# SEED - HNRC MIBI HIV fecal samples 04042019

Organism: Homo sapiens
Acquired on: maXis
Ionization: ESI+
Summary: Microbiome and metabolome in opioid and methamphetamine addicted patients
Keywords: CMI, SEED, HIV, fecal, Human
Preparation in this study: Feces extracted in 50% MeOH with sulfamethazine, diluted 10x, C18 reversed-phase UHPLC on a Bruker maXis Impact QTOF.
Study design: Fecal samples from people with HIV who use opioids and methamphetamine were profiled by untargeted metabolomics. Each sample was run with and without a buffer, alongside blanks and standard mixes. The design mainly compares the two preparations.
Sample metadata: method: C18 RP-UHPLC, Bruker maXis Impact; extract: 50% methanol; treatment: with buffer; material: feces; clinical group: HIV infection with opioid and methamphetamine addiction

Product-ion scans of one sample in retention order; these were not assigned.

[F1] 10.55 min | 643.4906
<peak_list>
<ion mz="243.2089" rel="7"/>
<ion mz="261.1848" rel="10"/>
<ion mz="357.2827" rel="48"/>
<ion mz="358.2826" rel="25"/>
<ion mz="359.2877" rel="17"/>
<ion mz="640.5287" rel="6"/>
<ion mz="641.3712" rel="17"/>
<ion mz="641.5311" rel="23"/>
<ion mz="643.4890" rel="100"/>
</peak_list>

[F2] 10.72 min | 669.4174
<peak_list>
<ion mz="226.9564" rel="1"/>
<ion mz="666.6207" rel="1"/>
<ion mz="667.4400" rel="1"/>
<ion mz="667.5308" rel="1"/>
<ion mz="669.4177" rel="100"/>
</peak_list>

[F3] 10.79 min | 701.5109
<peak_list>
<ion mz="225.0404" rel="2"/>
<ion mz="327.2333" rel="2"/>
<ion mz="355.0689" rel="4"/>
<ion mz="380.2456" rel="3"/>
<ion mz="417.2400" rel="25"/>
<ion mz="418.2395" rel="8"/>
<ion mz="419.2544" rel="25"/>
<ion mz="420.2584" rel="7"/>
<ion mz="699.5392" rel="3"/>
<ion mz="701.5093" rel="100"/>
</peak_list>

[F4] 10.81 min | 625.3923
<peak_list>
<ion mz="331.9501" rel="2"/>
<ion mz="393.9731" rel="2"/>
<ion mz="475.9965" rel="3"/>
<ion mz="477.9879" rel="4"/>
<ion mz="540.0067" rel="11"/>
<ion mz="541.0093" rel="2"/>
<ion mz="558.0171" rel="4"/>
<ion mz="622.0284" rel="100"/>
<ion mz="623.0306" rel="24"/>
<ion mz="625.3926" rel="84"/>
</peak_list>

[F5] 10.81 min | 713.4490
<peak_list>
<ion mz="80.9482" rel="6"/>
<ion mz="82.9457" rel="2"/>
<ion mz="419.2577" rel="3"/>
<ion mz="653.5073" rel="8"/>
<ion mz="654.5184" rel="3"/>
<ion mz="675.4963" rel="30"/>
<ion mz="676.4966" rel="14"/>
<ion mz="677.5018" rel="4"/>
<ion mz="711.5134" rel="1"/>
<ion mz="713.4440" rel="100"/>
</peak_list>

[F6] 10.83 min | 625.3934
<peak_list>
<ion mz="393.9771" rel="3"/>
<ion mz="415.9695" rel="3"/>
<ion mz="475.9957" rel="2"/>
<ion mz="477.9877" rel="6"/>
<ion mz="540.0052" rel="14"/>
<ion mz="541.0110" rel="3"/>
<ion mz="558.0184" rel="5"/>
<ion mz="622.0292" rel="96"/>
<ion mz="623.0309" rel="25"/>
<ion mz="625.3923" rel="100"/>
</peak_list>

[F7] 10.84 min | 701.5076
<peak_list>
<ion mz="327.2308" rel="5"/>
<ion mz="355.0671" rel="4"/>
<ion mz="359.0226" rel="4"/>
<ion mz="417.2342" rel="8"/>
<ion mz="419.2554" rel="34"/>
<ion mz="420.2623" rel="9"/>
<ion mz="438.2908" rel="5"/>
<ion mz="554.3790" rel="5"/>
<ion mz="699.4288" rel="4"/>
<ion mz="701.5084" rel="100"/>
</peak_list>

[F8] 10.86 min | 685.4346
<peak_list>
<ion mz="685.4352" rel="100"/>
</peak_list>

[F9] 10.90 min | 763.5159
<peak_list>
<ion mz="98.0694" rel="4"/>
<ion mz="101.0712" rel="100"/>
<ion mz="419.2492" rel="11"/>
<ion mz="701.5085" rel="33"/>
<ion mz="702.5157" rel="25"/>
<ion mz="703.5175" rel="7"/>
<ion mz="706.8198" rel="4"/>
<ion mz="727.5239" rel="6"/>
<ion mz="760.4749" rel="6"/>
<ion mz="761.4705" rel="6"/>
</peak_list>

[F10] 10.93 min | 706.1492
<peak_list>
<ion mz="329.2395" rel="3"/>
<ion mz="419.2536" rel="100"/>
<ion mz="420.2568" rel="36"/>
<ion mz="421.2606" rel="4"/>
<ion mz="495.2626" rel="3"/>
<ion mz="703.5220" rel="11"/>
<ion mz="704.4489" rel="2"/>
<ion mz="704.5236" rel="5"/>
<ion mz="706.1470" rel="31"/>
</peak_list>

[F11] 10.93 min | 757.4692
<peak_list>
<ion mz="101.0728" rel="3"/>
<ion mz="216.9262" rel="2"/>
<ion mz="413.1981" rel="6"/>
<ion mz="414.1973" rel="3"/>
<ion mz="419.2555" rel="19"/>
<ion mz="420.2585" rel="4"/>
<ion mz="701.5056" rel="7"/>
<ion mz="703.5231" rel="4"/>
<ion mz="755.1804" rel="4"/>
<ion mz="757.4703" rel="100"/>
</peak_list>

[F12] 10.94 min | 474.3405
<peak_list>
<ion mz="208.0431" rel="16"/>
<ion mz="209.0490" rel="7"/>
<ion mz="210.0398" rel="2"/>
<ion mz="471.3331" rel="2"/>
<ion mz="472.3802" rel="1"/>
<ion mz="474.3404" rel="100"/>
</peak_list>

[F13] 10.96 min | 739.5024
<peak_list>
<ion mz="397.2768" rel="13"/>
<ion mz="398.2695" rel="7"/>
<ion mz="419.2538" rel="100"/>
<ion mz="420.2574" rel="21"/>
<ion mz="669.4199" rel="7"/>
<ion mz="681.5441" rel="31"/>
<ion mz="682.5510" rel="13"/>
<ion mz="701.5093" rel="18"/>
<ion mz="703.5210" rel="41"/>
<ion mz="704.5286" rel="24"/>
</peak_list>

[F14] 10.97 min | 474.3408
<peak_list>
<ion mz="82.9443" rel="1"/>
<ion mz="208.0433" rel="12"/>
<ion mz="209.0494" rel="5"/>
<ion mz="210.0611" rel="1"/>
<ion mz="472.3293" rel="1"/>
<ion mz="474.3397" rel="100"/>
</peak_list>

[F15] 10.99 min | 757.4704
<peak_list>
<ion mz="419.2565" rel="4"/>
<ion mz="625.5201" rel="4"/>
<ion mz="689.5095" rel="4"/>
<ion mz="696.5942" rel="2"/>
<ion mz="698.5991" rel="2"/>
<ion mz="701.5098" rel="10"/>
<ion mz="702.5109" rel="4"/>
<ion mz="703.5300" rel="2"/>
<ion mz="755.5428" rel="3"/>
<ion mz="757.4705" rel="100"/>
</peak_list>

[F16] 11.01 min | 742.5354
<peak_list>
<ion mz="419.2641" rel="13"/>
<ion mz="460.2810" rel="24"/>
<ion mz="461.2739" rel="5"/>
<ion mz="679.5248" rel="5"/>
<ion mz="681.5402" rel="8"/>
<ion mz="701.5099" rel="98"/>
<ion mz="702.5070" rel="27"/>
<ion mz="703.5125" rel="15"/>
<ion mz="704.5211" rel="7"/>
<ion mz="742.5345" rel="100"/>
</peak_list>

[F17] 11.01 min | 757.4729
<peak_list>
<ion mz="419.2518" rel="3"/>
<ion mz="625.5323" rel="2"/>
<ion mz="689.5059" rel="9"/>
<ion mz="690.5107" rel="8"/>
<ion mz="691.5135" rel="3"/>
<ion mz="701.5117" rel="47"/>
<ion mz="702.5132" rel="17"/>
<ion mz="703.5104" rel="5"/>
<ion mz="755.1691" rel="2"/>
<ion mz="757.4718" rel="100"/>
</peak_list>

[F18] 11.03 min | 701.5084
<peak_list>
<ion mz="223.0702" rel="3"/>
<ion mz="323.2761" rel="3"/>
<ion mz="341.2876" rel="4"/>
<ion mz="342.2826" rel="2"/>
<ion mz="355.0729" rel="3"/>
<ion mz="416.3215" rel="7"/>
<ion mz="417.2352" rel="3"/>
<ion mz="417.3226" rel="2"/>
<ion mz="419.2528" rel="7"/>
<ion mz="701.5109" rel="100"/>
</peak_list>

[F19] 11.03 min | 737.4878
<peak_list>
<ion mz="419.2524" rel="9"/>
<ion mz="679.5269" rel="10"/>
<ion mz="680.5229" rel="6"/>
<ion mz="689.5074" rel="20"/>
<ion mz="690.5101" rel="7"/>
<ion mz="701.5098" rel="100"/>
<ion mz="702.5126" rel="50"/>
<ion mz="703.5131" rel="8"/>
<ion mz="735.5079" rel="3"/>
<ion mz="735.8297" rel="4"/>
</peak_list>

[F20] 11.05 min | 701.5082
<peak_list>
<ion mz="80.9480" rel="4"/>
<ion mz="323.2758" rel="7"/>
<ion mz="341.2841" rel="13"/>
<ion mz="416.3153" rel="12"/>
<ion mz="417.2403" rel="9"/>
<ion mz="417.3213" rel="5"/>
<ion mz="419.2517" rel="10"/>
<ion mz="569.4435" rel="4"/>
<ion mz="641.5179" rel="5"/>
<ion mz="701.5094" rel="100"/>
</peak_list>

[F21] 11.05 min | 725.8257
<peak_list>
<ion mz="669.4216" rel="3"/>
<ion mz="685.4362" rel="31"/>
<ion mz="686.4406" rel="17"/>
<ion mz="689.5188" rel="8"/>
<ion mz="725.8311" rel="100"/>
</peak_list>

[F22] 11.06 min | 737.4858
<peak_list>
<ion mz="420.2545" rel="7"/>
<ion mz="541.4218" rel="8"/>
<ion mz="669.4207" rel="11"/>
<ion mz="679.5314" rel="17"/>
<ion mz="680.5253" rel="6"/>
<ion mz="689.5142" rel="19"/>
<ion mz="690.5169" rel="12"/>
<ion mz="701.5104" rel="100"/>
<ion mz="702.5126" rel="31"/>
<ion mz="703.5197" rel="19"/>
</peak_list>

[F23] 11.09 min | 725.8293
<peak_list>
<ion mz="641.5008" rel="3"/>
<ion mz="667.5309" rel="6"/>
<ion mz="685.4345" rel="17"/>
<ion mz="686.4350" rel="8"/>
<ion mz="689.5073" rel="11"/>
<ion mz="690.5145" rel="6"/>
<ion mz="725.8274" rel="100"/>
</peak_list>

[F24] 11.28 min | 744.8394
<peak_list>
<ion mz="560.5312" rel="6"/>
<ion mz="744.8402" rel="100"/>
</peak_list>

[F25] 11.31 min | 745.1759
<peak_list>
<ion mz="216.9248" rel="5"/>
<ion mz="327.2252" rel="6"/>
<ion mz="745.1766" rel="100"/>
</peak_list>

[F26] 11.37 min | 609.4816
<peak_list>
<ion mz="327.2276" rel="100"/>
<ion mz="328.2314" rel="22"/>
<ion mz="329.2350" rel="2"/>
<ion mz="609.4814" rel="36"/>
</peak_list>

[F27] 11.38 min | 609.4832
<peak_list>
<ion mz="327.2277" rel="100"/>
<ion mz="328.2312" rel="20"/>
<ion mz="329.2318" rel="3"/>
<ion mz="609.4822" rel="33"/>
</peak_list>

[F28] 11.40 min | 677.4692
<peak_list>
<ion mz="327.2281" rel="100"/>
<ion mz="328.2282" rel="14"/>
<ion mz="609.4828" rel="87"/>
<ion mz="610.4833" rel="37"/>
<ion mz="611.4861" rel="5"/>
<ion mz="677.4720" rel="4"/>
</peak_list>

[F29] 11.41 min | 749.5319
<peak_list>
<ion mz="327.2222" rel="3"/>
<ion mz="419.2540" rel="18"/>
<ion mz="669.4279" rel="5"/>
<ion mz="683.4954" rel="3"/>
<ion mz="703.5253" rel="100"/>
<ion mz="704.5274" rel="56"/>
<ion mz="705.5272" rel="13"/>
<ion mz="745.8455" rel="4"/>
<ion mz="746.1746" rel="4"/>
<ion mz="746.5145" rel="4"/>
</peak_list>

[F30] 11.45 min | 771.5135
<peak_list>
<ion mz="419.2549" rel="13"/>
<ion mz="420.2645" rel="3"/>
<ion mz="703.5259" rel="100"/>
<ion mz="704.5273" rel="45"/>
<ion mz="705.5261" rel="13"/>
<ion mz="729.5471" rel="3"/>
<ion mz="745.1777" rel="2"/>
<ion mz="771.5079" rel="7"/>
</peak_list>

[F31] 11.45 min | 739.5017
<peak_list>
<ion mz="80.9489" rel="11"/>
<ion mz="82.9455" rel="9"/>
<ion mz="669.4208" rel="12"/>
<ion mz="670.4206" rel="7"/>
<ion mz="681.5403" rel="13"/>
<ion mz="682.5488" rel="15"/>
<ion mz="703.5267" rel="100"/>
<ion mz="704.5283" rel="49"/>
<ion mz="705.5348" rel="12"/>
<ion mz="737.4928" rel="7"/>
</peak_list>

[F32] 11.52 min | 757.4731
<peak_list>
<ion mz="226.9516" rel="3"/>
<ion mz="419.2532" rel="3"/>
<ion mz="703.5242" rel="9"/>
<ion mz="752.3347" rel="3"/>
<ion mz="755.5559" rel="3"/>
<ion mz="757.4728" rel="100"/>
</peak_list>

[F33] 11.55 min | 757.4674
<peak_list>
<ion mz="117.0885" rel="3"/>
<ion mz="696.5895" rel="4"/>
<ion mz="703.5164" rel="6"/>
<ion mz="757.4741" rel="100"/>
</peak_list>

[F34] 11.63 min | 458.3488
<peak_list>
<ion mz="226.9525" rel="6"/>
<ion mz="458.3432" rel="100"/>
</peak_list>

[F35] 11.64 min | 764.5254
<peak_list>
<ion mz="226.9515" rel="13"/>
<ion mz="313.2081" rel="4"/>
<ion mz="316.1822" rel="5"/>
<ion mz="764.5228" rel="100"/>
</peak_list>

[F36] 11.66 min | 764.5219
<peak_list>
<ion mz="438.7977" rel="4"/>
<ion mz="764.5245" rel="100"/>
</peak_list>
